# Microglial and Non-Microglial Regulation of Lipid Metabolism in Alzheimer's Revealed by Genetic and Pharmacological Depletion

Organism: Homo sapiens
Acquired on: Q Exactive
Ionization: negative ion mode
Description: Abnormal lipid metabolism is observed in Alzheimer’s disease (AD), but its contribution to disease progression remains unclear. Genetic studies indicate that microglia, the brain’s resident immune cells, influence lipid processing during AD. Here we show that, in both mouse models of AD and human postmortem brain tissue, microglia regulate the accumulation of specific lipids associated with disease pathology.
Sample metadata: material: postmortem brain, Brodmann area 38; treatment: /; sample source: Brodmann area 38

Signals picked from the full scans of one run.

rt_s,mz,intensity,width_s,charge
78,915.635,8.2e4,4,-
78,980.559,7.9e4,6,-
78,678.468,7.9e4,7,-
78,684.581,7.6e4,10,-
78,824.569,7.6e4,5,-
78,845.558,7.4e4,9,-
78,776.517,6.5e4,6,-
78,744.511,5.3e4,5,-
78,602.340,5.1e4,4,-
79,781.511,9.7e4,4,-
79,775.525,9.3e4,10,-
79,885.598,5.9e4,5,-
79,889.571,5.9e4,4,-
79,721.457,5.7e4,5,-
79,800.516,5.5e4,9,-
79,588.274,5.2e4,6,-
80,851.544,6.7e4,9,-
80,627.526,5.3e4,12,-
81,619.379,8.9e4,8,-
81,773.988,5.7e4,3,-
81,902.594,4.5e4,4,-
81,841.527,4.5e4,7,-
83,889.569,6.5e4,3,-
83,753.556,4.8e4,4,-
83,752.842,4.7e4,7,-
84,781.512,7.9e4,5,-
84,918.655,5.4e4,8,-
84,557.315,4.9e4,4,-
84,802.510,1.2e5,6,-
84,926.925,1.2e5,13,-
84,992.914,8.6e4,5,-
84,736.434,8.2e4,6,-
84,949.520,7.6e4,5,-
84,568.533,7.3e4,10,-
84,608.470,7.2e4,12,-
84,567.350,7.0e4,8,-
84,680.568,6.4e4,3,-
84,560.471,5.8e4,3,-
84,777.521,4.4e4,3,-
85,892.478,5.9e4,3,-
